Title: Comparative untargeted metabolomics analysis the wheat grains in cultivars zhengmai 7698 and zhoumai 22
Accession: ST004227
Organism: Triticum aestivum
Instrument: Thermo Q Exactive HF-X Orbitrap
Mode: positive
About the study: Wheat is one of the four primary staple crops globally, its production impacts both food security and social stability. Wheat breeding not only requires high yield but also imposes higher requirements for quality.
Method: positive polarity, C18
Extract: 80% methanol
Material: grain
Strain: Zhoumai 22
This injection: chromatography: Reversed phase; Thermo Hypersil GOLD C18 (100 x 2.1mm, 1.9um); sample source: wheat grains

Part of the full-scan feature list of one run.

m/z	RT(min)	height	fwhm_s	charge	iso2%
690.1859	5.07	5.1e6	8	1	-
128.0708	5.07	4.5e6	7	-	-
252.0729	5.08	1.1e7	7	1	-
185.0422	5.08	8.7e6	5	-	-
555.3178	5.08	7.6e6	5	1	-
251.1392	5.08	6.9e6	5	-	-
273.1214	5.08	5.8e6	6	-	-
427.1211	5.08	5.0e6	7	-	-
368.1203	5.09	6.8e6	5	-	-
303.1052	5.11	2.1e7	8	1	-
130.0976	5.11	1.8e7	6	1	-
405.1370	5.11	1.7e7	6	1	-
151.0053	5.11	8.4e6	28	-	-
391.1045	5.11	5.9e6	5	2	-
355.1139	5.11	4.5e6	5	-	-
226.1051	5.11	4.2e6	5	-	-
377.0956	5.11	4.1e6	5	-	-
230.0426	5.12	2.6e7	5	1	-
383.0951	5.12	2.3e7	5	1	-
281.1497	5.12	1.1e7	6	1	-
513.1586	5.12	1.0e7	5	1	-
675.2115	5.12	6.2e6	6	1	-
235.0579	5.12	5.5e6	5	-	-
427.0908	5.12	4.1e6	5	-	-
195.0657	5.12	4.1e6	8	-	-
405.2110	5.13	2.0e7	6	1	-
147.0441	5.13	8.0e6	8	-	-
303.1318	5.13	7.7e6	6	-	-
383.2290	5.13	6.1e6	5	1	-
393.2863	5.13	5.2e6	5	1	-
154.0500	5.13	4.3e6	5	-	-
257.0997	5.13	3.8e6	8	-	-
569.3336	5.14	1.6e7	5	1	-
365.0878	5.14	1.5e7	5	1	-
561.3051	5.14	7.5e6	5	1	-
219.1341	5.14	5.8e6	5	-	-
270.1651	5.14	5.5e6	5	2	-
136.1121	5.14	5.4e6	9	-	-
645.2005	5.14	5.2e6	6	1	-
403.1215	5.14	5.0e6	5	-	-
256.0793	5.14	3.8e6	5	-	-
185.0811	5.15	2.8e7	5	1	-
667.2855	5.15	1.2e7	5	2	-
667.0346	5.15	9.7e6	4	2	-
526.2133	5.15	6.7e6	4	1	-
375.1159	5.15	6.6e6	8	1	-
335.1239	5.15	6.0e6	8	1	-
889.0445	5.15	5.9e6	4	3	-
153.0549	5.15	5.1e6	5	-	-
353.1341	5.15	4.3e6	8	-	-
335.0772	5.15	4.0e6	5	-	-
512.1378	5.16	1.2e7	4	1	-
265.0685	5.16	1.1e7	4	1	-
322.1498	5.16	6.6e6	7	-	-
265.1549	5.16	6.2e6	5	-	-
243.0864	5.16	5.0e6	7	-	-
231.1277	5.17	2.0e7	4	1	-
528.1672	5.17	1.7e7	6	1	-
261.1311	5.17	1.4e7	5	1	8
476.1339	5.17	1.0e7	5	1	-
339.1072	5.17	9.3e6	5	1	-
182.0816	5.17	5.8e6	6	-	-
499.1423	5.17	5.7e6	5	1	-
136.0394	5.17	5.6e6	5	-	-
272.5525	5.17	5.3e6	4	-	-
182.0451	5.17	5.3e6	4	-	-
523.1776	5.17	4.2e6	4	-	-
361.1107	5.17	4.1e6	8	-	-
825.2425	5.17	4.0e6	5	1	-
413.1420	5.17	4.0e6	4	-	-
136.0618	5.18	1.7e7	5	-	-
541.1530	5.18	1.1e7	5	1	-
638.7747	5.18	5.6e6	5	2	-
116.0709	5.18	5.0e6	10	-	-
233.1498	5.18	4.5e6	5	-	-
203.1393	5.18	4.4e6	5	-	-
638.5240	5.18	4.3e6	5	2	-
367.1500	5.18	4.1e6	5	-	-
379.1006	5.18	4.0e6	8	-	-
158.0965	5.19	2.1e7	5	1	-
481.2522	5.19	7.5e6	14	1	-
189.1235	5.19	7.3e6	4	-	-
324.1056	5.19	6.5e6	5	-	-
243.1341	5.19	4.5e6	5	-	-
452.2239	5.19	4.4e6	6	-	-
425.1055	5.19	4.2e6	5	-	-
474.1179	5.20	1.2e7	5	-	-
157.0836	5.20	9.9e6	5	-	-
465.2573	5.20	9.1e6	5	1	-
503.2501	5.20	7.9e6	5	1	-
545.2605	5.20	7.0e6	5	-	-
411.0899	5.20	6.5e6	4	-	-
121.0286	5.20	4.5e6	4	-	-
261.1442	5.20	4.3e6	5	-	-
257.0898	5.21	6.5e6	5	-	-
336.1076	5.21	5.5e6	5	-	-
851.3637	5.21	4.7e6	5	-	-
220.0584	5.21	4.2e6	4	-	-
329.1573	5.21	3.8e6	14	-	-
151.0390	5.22	2.3e7	8	1	-
710.2402	5.22	2.1e7	3	1	-
337.0892	5.22	1.4e7	6	1	-
277.1660	5.22	9.5e6	5	-	-
713.2762	5.22	7.5e6	5	1	-
475.1204	5.22	7.1e6	4	-	-
589.1889	5.22	5.3e6	5	-	-
394.1641	5.22	5.0e6	5	-	-
573.2527	5.22	4.8e6	5	-	-
472.2177	5.22	4.4e6	4	-	-
515.2494	5.22	3.9e6	3	-	-
441.1003	5.23	2.6e7	6	1	-
279.1703	5.23	7.4e6	3	-	-
628.1866	5.23	7.0e6	4	-	-
467.1889	5.23	6.3e6	5	-	-
249.0611	5.23	6.0e6	6	-	-
727.2077	5.23	3.9e6	8	-	-
189.0684	5.24	2.1e7	4	-	-
206.0946	5.24	2.0e7	5	-	-
623.2079	5.24	1.9e7	4	1	-
213.1709	5.24	1.4e7	5	-	-
381.1155	5.24	1.3e7	5	1	-
189.0666	5.24	1.0e7	4	-	-
235.1079	5.24	8.3e6	5	-	-
309.1421	5.24	7.9e6	5	-	-
289.0495	5.24	7.7e6	4	-	-
1395.2411	5.24	7.5e6	8	-	-
221.0925	5.24	6.8e6	5	-	-
221.5154	5.24	6.1e6	5	-	-
519.1972	5.24	5.9e6	4	1	-
563.2712	5.24	5.8e6	5	-	-
653.2188	5.24	5.8e6	3	-	-
740.2502	5.24	5.7e6	3	1	-
116.0497	5.24	5.5e6	5	-	-
203.0818	5.24	5.1e6	5	-	-
116.0622	5.24	4.4e6	4	-	-
407.1711	5.24	4.0e6	2	-	-
351.2025	5.25	2.1e7	5	1	-
443.2753	5.25	2.0e7	9	1	-
117.0701	5.25	2.0e7	5	1	-
411.1260	5.25	1.4e7	5	-	-
221.1286	5.25	1.1e7	400	1	-
753.2709	5.25	7.2e6	4	-	-
218.0811	5.25	7.1e6	5	-	-
538.1920	5.25	7.0e6	5	-	-
157.0762	5.25	6.8e6	5	-	-
561.1940	5.25	5.4e6	7	-	-
558.1426	5.25	4.9e6	4	-	-
140.0495	5.25	4.6e6	5	-	-
691.2918	5.25	4.4e6	3	-	-
158.0602	5.25	4.1e6	5	-	-
131.0730	5.25	4.0e6	5	-	-
743.3013	5.25	4.0e6	3	-	-
581.1500	5.26	2.8e7	4	1	-
459.2701	5.26	1.2e7	17	1	-
241.1047	5.26	1.1e7	15	-	-
425.1783	5.26	1.0e7	6	1	-
551.2235	5.26	9.4e6	3	-	-
321.1922	5.26	8.6e6	3	-	-
725.2759	5.26	7.5e6	4	1	-
141.0570	5.26	6.3e6	3	-	-
447.3069	5.26	6.2e6	18	1	-
256.1908	5.26	5.4e6	5	-	-
1394.8413	5.26	5.0e6	8	-	-
471.1106	5.26	4.3e6	6	-	-
453.2709	5.26	4.3e6	4	-	-
601.2602	5.26	4.2e6	4	1	-
457.2545	5.26	3.9e6	10	-	-
607.2860	5.26	3.8e6	3	-	-
285.1313	5.26	3.8e6	19	-	-
188.0816	5.26	2.7e7	3	-	-
529.2395	5.26	1.6e7	3	1	-
802.3277	5.26	1.0e7	4	1	20
1395.4417	5.26	7.4e6	3	-	-
475.2520	5.26	5.9e6	4	-	-
761.2757	5.26	4.9e6	3	-	-
204.0872	5.26	3.9e6	4	-	-
419.1524	5.27	1.8e7	5	1	-
543.1686	5.27	1.4e7	5	1	-
441.2597	5.27	1.3e7	13	1	-
695.2658	5.27	1.2e7	3	-	-
1162.5352	5.27	8.8e6	9	3	-
1395.0403	5.27	5.8e6	8	-	-
158.0819	5.27	5.3e6	6	-	-
609.1784	5.27	5.0e6	5	-	-
603.1322	5.27	4.9e6	5	-	-
481.1318	5.27	4.9e6	6	-	-
533.2605	5.27	4.5e6	5	-	-
433.1492	5.27	4.1e6	4	-	-
447.1478	5.27	3.9e6	10	-	-
926.7375	5.27	3.9e6	4	3	-
454.2337	5.28	2.5e7	4	1	-
579.1683	5.28	1.4e7	5	1	-
1162.7016	5.28	9.8e6	9	-	-
226.0688	5.28	8.9e6	5	-	-
695.8065	5.28	8.2e6	3	-	-
695.5564	5.28	8.0e6	4	2	-
583.1630	5.28	7.0e6	5	1	-
427.1943	5.28	6.6e6	15	-	-
1163.0346	5.28	5.9e6	11	-	-
555.2044	5.28	5.7e6	4	-	-
